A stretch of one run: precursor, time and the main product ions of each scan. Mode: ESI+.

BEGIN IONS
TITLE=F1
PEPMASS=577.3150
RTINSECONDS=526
112.108 53
114.061 39
230.164 68
251.153 61
275.166 59
290.182 45
335.223 67
379.217 46
435.198 51
537.291 44
537.316 40
540.786 40
559.332 96
559.366 100
END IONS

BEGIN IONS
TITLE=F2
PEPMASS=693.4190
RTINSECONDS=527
207.071 67
305.257 72
373.243 81
373.261 66
448.791 81
461.257 75
493.329 78
606.366 72
611.356 70
612.285 92
649.415 87
653.383 91
653.409 84
676.359 100
END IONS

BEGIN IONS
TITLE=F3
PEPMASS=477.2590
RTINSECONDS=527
123.077 46
195.100 43
355.077 34
355.093 62
373.114 33
389.270 39
389.298 37
395.114 60
396.115 100
412.754 34
415.316 48
417.246 35
418.263 47
459.276 71
END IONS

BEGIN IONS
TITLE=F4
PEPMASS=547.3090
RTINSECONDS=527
109.065 58
123.080 100
123.085 51
149.098 50
207.148 49
330.152 51
335.193 50
435.294 64
486.323 72
487.289 51
488.292 79
507.221 65
529.317 64
530.298 61
END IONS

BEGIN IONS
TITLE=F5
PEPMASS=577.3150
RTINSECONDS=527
89.065 68
125.099 75
169.094 81
209.160 75
249.116 67
277.123 85
323.145 87
472.285 100
482.310 73
501.265 71
518.324 71
542.367 79
560.314 88
560.384 74
END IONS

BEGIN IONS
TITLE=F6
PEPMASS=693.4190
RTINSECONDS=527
312.215 86
365.209 71
404.235 75
463.288 51
500.203 42
581.989 58
634.337 50
648.331 58
653.294 47
657.364 52
675.378 65
676.390 53
676.443 45
685.877 100
END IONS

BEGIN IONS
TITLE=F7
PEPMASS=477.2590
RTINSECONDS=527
119.089 43
133.089 41
208.140 54
238.125 41
281.130 45
355.077 40
355.092 97
396.114 100
415.296 42
418.267 48
437.215 44
459.304 46
459.323 75
460.310 36
END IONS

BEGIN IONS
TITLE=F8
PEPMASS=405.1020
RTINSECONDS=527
79.055 48
91.053 51
95.085 69
107.083 44
121.105 71
133.101 74
135.116 100
159.118 57
179.111 52
213.113 48
221.154 70
343.261 93
361.271 48
387.253 73
END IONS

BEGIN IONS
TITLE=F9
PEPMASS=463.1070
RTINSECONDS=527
107.090 20
121.103 15
209.122 16
221.114 31
251.132 15
335.221 100
336.222 21
336.242 11
341.111 14
375.281 14
375.299 20
401.306 26
445.299 28
446.302 16
END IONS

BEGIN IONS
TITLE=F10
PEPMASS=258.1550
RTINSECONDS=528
116.064 2
131.085 9
133.064 2
133.102 10
158.096 11
159.082 13
161.082 5
176.108 100
177.111 8
END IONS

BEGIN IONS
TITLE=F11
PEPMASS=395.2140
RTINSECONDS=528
109.074 100
111.082 89
119.090 94
121.069 66
151.112 80
152.125 86
165.136 79
172.119 68
175.152 72
248.068 79
258.107 69
266.185 82
267.131 80
378.283 62
END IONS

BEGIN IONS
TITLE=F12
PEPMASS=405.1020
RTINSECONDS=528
93.071 47
95.088 52
121.101 41
123.123 55
133.103 39
137.100 42
154.937 43
234.162 41
317.243 69
317.256 56
343.259 100
347.229 74
387.225 39
387.251 78
END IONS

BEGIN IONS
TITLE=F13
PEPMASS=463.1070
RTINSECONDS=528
107.088 19
186.134 22
221.118 37
251.124 23
294.247 20
335.220 100
336.225 21
375.277 25
375.292 22
401.269 26
401.303 33
403.298 20
427.792 20
445.305 33
END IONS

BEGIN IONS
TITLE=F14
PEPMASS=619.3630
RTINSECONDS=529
139.076 6
207.073 4
213.128 3
247.115 4
249.080 5
304.276 3
327.175 4
559.335 4
560.356 5
584.349 3
601.356 3
602.312 4
610.308 4
619.358 100
END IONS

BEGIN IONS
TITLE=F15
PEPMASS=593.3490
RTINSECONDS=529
139.118 2
243.145 2
288.170 3
306.199 2
393.079 3
408.241 4
479.275 2
493.352 2
494.295 2
543.304 2
543.831 3
575.348 4
576.328 3
593.354 100
END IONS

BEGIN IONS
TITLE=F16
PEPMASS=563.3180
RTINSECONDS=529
294.192 5
317.172 6
350.218 6
377.279 4
378.270 5
421.260 5
501.313 4
501.346 5
503.333 5
505.332 5
545.352 5
545.388 4
546.336 5
563.320 100
END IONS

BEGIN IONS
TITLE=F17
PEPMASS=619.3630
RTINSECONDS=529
149.023 100
207.066 74
296.129 50
327.164 54
358.223 57
361.206 46
407.255 57
431.239 52
464.255 49
465.204 51
506.293 60
601.351 50
601.849 74
611.418 77
END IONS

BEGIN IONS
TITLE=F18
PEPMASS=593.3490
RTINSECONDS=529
121.065 41
165.137 42
231.109 57
300.176 60
351.234 66
409.255 40
419.258 53
439.235 51
490.306 40
497.334 76
533.321 47
575.354 100
581.938 47
585.791 70
END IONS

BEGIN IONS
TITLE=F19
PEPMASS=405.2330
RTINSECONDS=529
123.091 9
133.098 7
133.105 13
207.133 7
237.117 7
317.246 100
318.248 41
319.217 6
343.261 51
344.260 12
359.254 9
387.251 94
388.250 32
388.279 11
END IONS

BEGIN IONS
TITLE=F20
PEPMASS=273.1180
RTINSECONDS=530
143.086 15
153.068 4
155.086 6
165.072 19
167.081 4
169.102 20
171.083 17
180.095 17
185.133 12
195.117 100
196.119 19
197.132 5
213.128 17
223.118 5
END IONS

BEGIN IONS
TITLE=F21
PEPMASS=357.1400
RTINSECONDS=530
109.100 11
123.093 13
148.092 19
190.163 16
195.120 12
203.101 11
203.150 12
250.157 11
258.154 28
259.176 11
283.145 13
302.257 10
316.197 16
317.210 100
END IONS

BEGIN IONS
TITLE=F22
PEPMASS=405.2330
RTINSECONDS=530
121.099 7
123.086 13
135.118 8
136.091 10
317.246 100
317.260 18
318.248 10
343.262 54
344.265 6
359.254 12
387.225 8
387.254 91
388.249 19
388.268 8
END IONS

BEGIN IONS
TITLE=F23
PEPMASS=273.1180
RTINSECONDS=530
141.074 6
143.086 11
155.085 5
165.072 11
166.073 4
167.084 4
169.101 14
171.082 12
180.093 18
185.134 8
195.118 100
196.119 7
196.127 3
213.129 11
END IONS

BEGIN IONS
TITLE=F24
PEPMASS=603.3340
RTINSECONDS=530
191.153 100
372.050 48
438.933 34
466.411 38
500.821 37
501.215 41
519.261 34
520.177 38
542.209 42
543.344 50
544.377 36
561.626 60
586.446 37
599.348 39
END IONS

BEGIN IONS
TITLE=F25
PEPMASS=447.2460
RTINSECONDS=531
109.102 79
111.081 99
123.044 60
123.082 58
135.123 74
193.085 67
261.150 69
309.169 92
321.208 60
359.272 62
365.224 100
387.259 78
389.234 72
403.282 59
END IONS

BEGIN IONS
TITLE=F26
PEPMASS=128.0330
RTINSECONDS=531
78.047 14
79.053 3
102.047 100
103.049 4
126.044 8
126.052 4
END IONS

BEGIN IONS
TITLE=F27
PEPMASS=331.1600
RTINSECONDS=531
81.060 19
91.058 22
119.082 79
119.089 100
133.100 45
145.100 20
147.124 26
159.082 20
175.017 20
187.158 60
204.148 23
214.127 21
230.194 20
267.130 21
END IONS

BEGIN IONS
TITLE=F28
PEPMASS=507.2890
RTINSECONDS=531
83.092 13
97.068 12
195.105 17
279.156 14
292.171 18
306.182 13
366.202 17
395.771 13
397.253 12
447.279 26
458.242 13
468.241 12
489.340 15
507.287 100
END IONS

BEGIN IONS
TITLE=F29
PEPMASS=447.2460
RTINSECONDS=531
146.101 24
181.089 24
249.154 24
261.147 30
275.175 27
296.160 22
309.174 100
386.275 22
389.226 48
389.240 21
389.265 30
407.195 26
418.262 24
429.262 84
END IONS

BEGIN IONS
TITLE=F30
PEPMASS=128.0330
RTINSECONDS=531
76.032 3
76.037 4
77.035 4
77.045 3
78.047 11
102.046 100
102.053 43
103.051 4
126.045 17
END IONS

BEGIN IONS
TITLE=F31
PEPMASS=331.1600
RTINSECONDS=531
91.053 50
95.088 43
105.075 54
107.090 39
119.084 46
119.095 100
127.114 38
133.105 54
134.099 58
135.121 38
145.112 52
159.116 38
161.089 45
193.083 37
END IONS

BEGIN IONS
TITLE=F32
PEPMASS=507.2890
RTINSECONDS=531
147.122 39
292.162 100
293.168 73
320.168 41
351.183 51
352.175 39
385.222 37
445.338 51
447.261 64
448.287 48
449.283 56
467.290 58
489.310 62
490.269 54
END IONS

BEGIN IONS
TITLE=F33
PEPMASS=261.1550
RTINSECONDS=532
93.073 21
105.073 16
107.083 12
109.068 10
123.081 16
129.070 11
135.081 32
149.061 100
149.101 15
151.072 14
165.069 12
173.128 9
177.095 17
233.121 11
END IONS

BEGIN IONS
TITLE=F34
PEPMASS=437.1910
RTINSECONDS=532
123.082 33
137.099 26
138.064 100
138.073 23
138.094 26
199.158 26
210.096 26
238.118 36
264.150 24
266.210 23
304.167 25
337.165 27
377.292 23
419.277 25
END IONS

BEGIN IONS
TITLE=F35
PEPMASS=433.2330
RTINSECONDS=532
177.130 51
205.126 53
245.147 47
261.153 73
295.149 64
320.226 51
345.283 56
345.312 83
347.240 59
371.288 51
375.218 82
375.247 100
415.285 65
415.308 60
END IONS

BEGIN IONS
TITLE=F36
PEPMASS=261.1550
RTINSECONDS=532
91.055 23
109.070 27
115.056 18
132.091 24
133.063 19
138.064 16
147.120 16
149.063 100
150.067 16
151.076 16
163.084 17
165.074 40
169.106 22
228.101 16
END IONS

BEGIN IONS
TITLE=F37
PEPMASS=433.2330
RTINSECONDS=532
203.113 28
205.123 28
233.113 24
235.139 23
259.148 23
289.197 23
295.151 40
345.277 40
345.295 27
349.229 35
371.296 43
373.242 33
415.251 100
415.278 36
END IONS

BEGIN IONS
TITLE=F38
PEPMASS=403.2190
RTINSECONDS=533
100.110 77
123.082 94
150.104 84
207.107 90
230.158 72
256.189 99
265.137 93
277.139 69
343.227 68
345.208 74
345.241 73
385.222 72
385.236 100
386.280 82
END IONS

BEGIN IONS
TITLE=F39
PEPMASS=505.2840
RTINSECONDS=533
253.109 11
259.134 10
263.165 12
291.158 20
291.170 12
319.148 18
319.162 13
323.191 8
351.184 70
365.192 10
405.232 10
445.239 8
445.281 8
505.290 100
END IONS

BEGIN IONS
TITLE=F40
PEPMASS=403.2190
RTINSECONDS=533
95.084 19
105.068 19
123.086 37
190.174 22
247.145 26
265.143 20
283.264 40
283.275 25
284.268 100
285.272 36
321.187 17
363.202 16
385.240 32
385.257 18
END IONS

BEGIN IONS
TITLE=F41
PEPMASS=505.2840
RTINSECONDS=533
263.159 8
291.149 8
291.165 9
305.173 8
319.154 21
323.182 6
351.178 43
351.199 8
365.195 10
365.206 15
407.228 8
445.255 7
447.274 7
505.276 100
END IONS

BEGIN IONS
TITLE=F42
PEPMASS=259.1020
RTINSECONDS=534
129.072 39
143.088 46
155.085 100
156.087 13
157.072 16
157.099 39
157.109 20
166.080 8
166.090 10
171.118 19
181.102 46
182.104 7
199.113 83
200.114 8
END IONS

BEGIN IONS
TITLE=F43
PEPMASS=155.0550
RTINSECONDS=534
77.039 11
77.044 5
115.053 61
115.060 36
126.048 5
127.054 80
128.063 100
129.065 19
129.073 18
139.057 4
141.078 3
151.053 5
152.061 27
153.071 69
END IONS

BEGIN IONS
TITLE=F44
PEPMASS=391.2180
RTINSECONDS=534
109.101 84
119.084 55
121.108 40
135.125 47
167.119 36
173.024 44
309.177 42
331.189 100
351.174 76
351.207 44
373.241 46
373.304 41
374.116 62
374.273 70
END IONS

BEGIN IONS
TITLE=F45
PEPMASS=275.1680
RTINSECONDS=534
81.073 23
91.052 23
105.077 45
119.085 39
123.082 29
131.084 24
135.088 28
145.101 54
147.118 100
205.094 24
226.099 35
260.127 27
261.071 24
275.171 38
END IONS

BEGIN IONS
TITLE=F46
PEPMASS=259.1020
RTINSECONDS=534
129.070 44
143.087 39
155.087 100
156.095 10
157.067 18
157.101 31
157.108 10
171.081 9
171.117 34
171.128 8
181.104 89
182.104 15
199.112 81
200.117 20
END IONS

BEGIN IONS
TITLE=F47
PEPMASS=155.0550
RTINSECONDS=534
77.038 3
103.058 5
115.050 9
115.057 44
127.050 30
127.058 32
128.064 100
129.070 22
141.067 3
152.063 31
152.079 4
153.069 66
END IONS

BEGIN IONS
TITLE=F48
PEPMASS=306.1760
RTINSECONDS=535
109.104 12
119.085 7
135.091 12
144.079 7
158.104 7
190.130 8
204.141 10
246.156 8
260.202 84
261.200 10
261.222 8
270.189 8
288.199 100
289.198 22
END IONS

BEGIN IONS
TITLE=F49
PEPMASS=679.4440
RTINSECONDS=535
108.080 57
165.111 61
280.175 82
308.224 63
351.265 95
381.181 77
444.298 58
499.190 62
509.334 58
586.071 87
586.184 77
649.395 100
651.362 58
677.825 71
END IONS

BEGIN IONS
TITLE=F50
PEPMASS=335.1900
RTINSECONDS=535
95.085 51
103.057 47
109.104 38
123.081 68
124.084 59
131.086 50
131.100 60
135.120 100
149.102 39
174.093 59
208.142 44
276.137 43
277.211 47
303.183 63
END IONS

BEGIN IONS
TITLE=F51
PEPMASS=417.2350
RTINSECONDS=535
121.099 53
149.093 75
151.116 61
221.112 55
261.151 52
279.163 82
289.216 54
302.208 54
308.182 69
320.215 67
359.223 100
377.209 78
377.229 57
399.249 83
END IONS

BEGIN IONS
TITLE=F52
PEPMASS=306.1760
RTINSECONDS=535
79.053 12
109.066 10
121.033 10
123.090 12
130.066 10
153.061 11
171.106 11
199.120 10
242.192 11
260.202 98
288.194 100
288.207 62
289.196 16
289.210 12
END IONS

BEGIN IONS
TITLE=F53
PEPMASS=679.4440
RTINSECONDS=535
124.085 74
233.103 51
297.137 100
338.107 67
448.781 47
543.505 60
611.339 70
621.306 48
622.389 86
651.901 51
660.370 52
661.362 51
662.373 48
662.411 77
END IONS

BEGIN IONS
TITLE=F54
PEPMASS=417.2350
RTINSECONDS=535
147.124 12
163.112 12
187.114 11
221.115 13
300.164 16
319.197 12
355.273 15
357.210 20
359.220 24
360.223 15
373.231 13
399.250 15
400.267 14
417.240 100
END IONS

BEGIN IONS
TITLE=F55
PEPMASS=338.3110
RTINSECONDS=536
81.077 3
83.086 13
83.092 5
112.113 100
121.104 2
139.077 3
151.144 3
168.176 8
207.163 3
256.113 9
270.159 2
292.201 3
303.233 3
318.135 2
END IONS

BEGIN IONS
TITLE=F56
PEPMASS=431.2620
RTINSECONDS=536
109.099 69
174.119 73
235.144 68
237.191 75
269.210 100
289.179 71
302.292 73
371.210 73
371.223 87
373.191 96
373.245 81
375.197 78
387.261 71
391.252 74
END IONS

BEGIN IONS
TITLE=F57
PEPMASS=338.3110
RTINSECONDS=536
83.085 8
85.069 7
97.069 7
112.113 100
121.112 22
123.081 8
125.099 7
137.101 13
137.141 7
168.181 8
170.205 11
196.119 7
227.241 9
297.132 7
END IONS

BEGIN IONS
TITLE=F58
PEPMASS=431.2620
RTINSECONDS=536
159.110 65
193.061 65
217.126 49
263.173 58
274.108 45
277.143 85
293.099 50
293.141 74
343.168 55
343.260 89
345.283 44
347.156 63
373.254 100
413.281 53
END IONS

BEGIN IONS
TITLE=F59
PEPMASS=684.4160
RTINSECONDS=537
152.104 26
152.113 23
227.131 33
252.195 98
253.198 18
391.244 11
397.225 16
415.234 25
415.249 8
416.239 9
496.327 100
497.341 22
666.424 28
667.444 12
END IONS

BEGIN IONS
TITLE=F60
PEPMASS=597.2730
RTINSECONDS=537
110.033 14
123.043 4
123.088 3
210.087 100
211.088 7
211.098 7
256.280 4
309.131 65
310.139 8
311.147 19
312.150 5
376.833 3
538.359 4
560.988 6
END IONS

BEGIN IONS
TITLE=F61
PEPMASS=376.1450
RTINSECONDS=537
112.119 18
135.050 8
137.102 13
194.046 10
221.120 18
277.187 11
295.170 15
315.158 8
317.214 22
319.193 32
319.228 100
349.329 11
358.171 8
359.221 8
END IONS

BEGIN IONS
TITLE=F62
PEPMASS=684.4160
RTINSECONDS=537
152.106 29
170.121 11
227.129 13
252.198 100
270.205 9
397.226 15
415.232 23
415.249 8
496.328 89
497.323 12
497.343 8
666.428 21
667.441 7
684.421 25
END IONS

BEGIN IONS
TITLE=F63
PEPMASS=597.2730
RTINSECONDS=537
110.035 15
125.101 4
210.088 100
211.086 4
211.098 4
309.135 37
310.132 5
311.151 25
312.153 5
411.204 3
424.359 3
497.232 4
535.372 3
579.339 2
END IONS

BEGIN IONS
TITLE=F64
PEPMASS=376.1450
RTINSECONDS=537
110.110 16
123.121 17
137.095 13
153.051 12
155.069 12
181.121 17
221.113 14
249.192 16
295.156 21
315.232 11
319.188 19
319.227 100
359.257 14
359.272 11
END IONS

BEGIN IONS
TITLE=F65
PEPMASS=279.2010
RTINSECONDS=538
67.053 4
67.058 3
79.055 4
81.072 8
95.086 12
105.068 2
107.089 5
131.089 2
133.099 3
137.098 2
173.052 4
201.047 100
202.046 6
202.059 3
END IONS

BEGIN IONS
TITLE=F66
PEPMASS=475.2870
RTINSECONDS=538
123.080 100
291.212 39
304.179 37
352.131 49
352.143 84
361.206 36
375.187 48
415.247 38
416.260 47
417.220 42
417.251 42
417.275 53
457.294 40
458.322 36
END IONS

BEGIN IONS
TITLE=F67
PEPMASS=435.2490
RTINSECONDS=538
109.104 26
123.082 28
125.064 19
206.164 30
207.101 19
233.159 62
234.160 100
235.133 18
235.154 20
294.184 90
297.201 21
299.189 46
376.266 22
377.233 19
END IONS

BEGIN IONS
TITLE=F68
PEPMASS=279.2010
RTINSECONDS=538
81.068 4
81.074 4
93.070 4
95.086 6
105.072 4
109.105 2
119.086 2
121.106 4
137.100 3
137.106 3
173.050 3
177.173 2
201.047 100
202.053 13
END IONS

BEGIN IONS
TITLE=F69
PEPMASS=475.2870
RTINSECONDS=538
149.141 6
233.144 5
235.148 5
273.237 5
277.124 6
307.198 7
317.186 5
333.170 5
339.188 6
352.129 5
398.246 7
415.288 8
417.257 6
475.291 100
END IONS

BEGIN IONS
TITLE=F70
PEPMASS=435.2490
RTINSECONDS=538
121.101 18
233.159 34
234.156 34
261.146 31
262.153 31
266.196 22
275.239 22
294.184 100
318.258 37
373.284 20
390.313 28
417.278 23
417.305 32
418.289 19
END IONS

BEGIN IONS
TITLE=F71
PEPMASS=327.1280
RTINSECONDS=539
123.054 65
137.137 51
145.102 49
156.967 62
161.087 100
196.176 50
226.092 81
233.202 49
246.126 44
265.203 58
286.215 55
291.190 57
299.131 70
309.174 46
END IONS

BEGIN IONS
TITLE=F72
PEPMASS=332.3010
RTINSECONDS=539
58.065 3
91.054 82
92.059 2
240.269 100
241.273 11
END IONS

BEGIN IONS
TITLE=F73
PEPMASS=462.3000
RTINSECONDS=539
134.100 3
152.120 2
190.159 100
191.163 8
191.175 2
204.197 3
309.199 2
403.247 2
445.282 2
462.297 13
END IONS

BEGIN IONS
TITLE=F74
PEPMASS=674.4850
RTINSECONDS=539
59.046 4
59.052 9
115.080 6
117.090 100
118.104 8
175.133 62
233.165 5
233.177 7
291.223 12
492.989 6
656.821 6
657.349 5
657.480 9
658.486 4
END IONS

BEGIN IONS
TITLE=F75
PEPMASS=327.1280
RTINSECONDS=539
111.054 91
137.103 60
149.095 46
168.068 76
173.099 79
186.127 54
226.095 94
226.135 50
227.111 100
233.123 63
269.194 69
282.193 76
299.126 56
310.185 54
END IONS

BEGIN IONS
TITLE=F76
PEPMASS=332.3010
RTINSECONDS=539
58.069 4
91.055 95
92.058 3
240.269 100
241.272 13
END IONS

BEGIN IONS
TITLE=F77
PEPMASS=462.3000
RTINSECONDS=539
134.095 2
190.161 100
191.160 4
445.296 6
445.310 2
END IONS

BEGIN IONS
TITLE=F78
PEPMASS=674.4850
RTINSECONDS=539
59.051 11
115.076 10
117.091 100
118.096 9
123.092 7
175.132 74
175.142 26
233.173 39
291.219 16
350.270 9
367.274 7
515.868 6
657.479 9
674.485 7
END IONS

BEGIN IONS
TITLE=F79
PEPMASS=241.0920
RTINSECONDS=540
91.054 100
105.034 13
105.071 43
128.062 85
129.070 59
143.087 89
153.072 15
157.066 22
157.101 14
165.069 15
171.080 57
172.090 25
185.133 40
213.125 13
END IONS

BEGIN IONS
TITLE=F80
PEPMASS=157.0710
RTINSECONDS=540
115.055 23
116.058 3
127.053 3
128.060 10
128.067 8
129.070 4
141.070 100
142.077 47
143.076 3
END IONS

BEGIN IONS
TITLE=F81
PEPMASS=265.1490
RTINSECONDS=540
105.074 21
107.086 22
121.102 27
149.025 20
159.118 33
159.128 21
187.154 30
209.129 26
219.172 33
235.135 75
236.141 26
250.152 70
250.164 100
250.171 32
END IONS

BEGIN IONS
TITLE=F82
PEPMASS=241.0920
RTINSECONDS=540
91.055 100
105.070 37
115.054 10
128.063 66
129.069 55
141.069 10
143.086 76
157.069 9
157.103 13
165.071 12
171.080 54
172.088 25
185.132 29
213.127 12
END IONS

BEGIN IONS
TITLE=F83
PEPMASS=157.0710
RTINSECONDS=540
115.055 20
127.057 2
128.063 15
129.070 5
141.070 100
142.078 41
END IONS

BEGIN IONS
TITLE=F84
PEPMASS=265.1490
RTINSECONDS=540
98.984 34
105.071 28
111.048 21
119.088 26
123.082 24
131.084 23
175.154 32
182.077 22
198.122 21
205.162 29
207.127 25
232.136 20
235.135 100
250.155 57
END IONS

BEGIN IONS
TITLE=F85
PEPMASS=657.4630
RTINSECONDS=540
59.048 6
115.073 7
117.092 100
175.134 28
233.171 12
345.192 8
357.157 8
372.164 8
431.243 7
515.300 12
529.296 6
639.367 12
649.826 7
657.456 15
END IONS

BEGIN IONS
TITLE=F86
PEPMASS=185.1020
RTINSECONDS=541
91.055 53
115.057 16
128.061 65
129.071 26
141.071 100
142.077 85
143.085 21
143.094 11
155.087 49
156.093 33
156.100 11
157.099 9
157.108 11
170.109 13
END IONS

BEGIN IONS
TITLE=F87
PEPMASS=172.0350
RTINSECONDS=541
91.059 15
105.038 8
115.055 33
127.056 16
128.063 100
129.060 8
129.070 60
130.074 10
141.069 8
142.075 21
143.089 15
144.084 8
157.062 12
157.091 13
END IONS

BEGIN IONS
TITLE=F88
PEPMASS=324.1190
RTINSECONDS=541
129.069 7
131.091 8
137.107 10
156.051 51
157.100 8
172.064 100
187.147 12
196.117 7
205.159 11
233.154 14
237.123 10
241.091 21
306.221 19
309.131 12
END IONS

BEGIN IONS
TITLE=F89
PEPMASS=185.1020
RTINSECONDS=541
91.054 34
105.069 9
115.054 19
115.063 6
127.054 16
128.062 43
128.070 11
129.068 22
141.071 72
142.078 100
143.089 10
155.085 30
156.093 16
157.099 5
END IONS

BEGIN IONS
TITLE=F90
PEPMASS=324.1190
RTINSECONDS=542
100.114 16
109.102 24
120.094 14
121.097 14
149.043 16
149.142 15
159.084 11
161.071 12
172.065 100
206.086 11
211.047 10
233.171 16
241.120 16
254.123 11
END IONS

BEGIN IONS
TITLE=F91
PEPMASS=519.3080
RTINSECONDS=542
135.089 72
145.107 64
161.107 60
161.147 59
173.083 63
233.163 59
283.178 71
293.145 63
445.281 99
461.262 64
461.283 72
479.256 89
484.330 74
502.355 100
END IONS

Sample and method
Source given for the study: cover crops
Preparation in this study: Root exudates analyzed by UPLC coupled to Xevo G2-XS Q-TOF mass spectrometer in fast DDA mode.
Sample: material: root exudate
Study: CoverCrop RootExudates LCMS/MS DDA
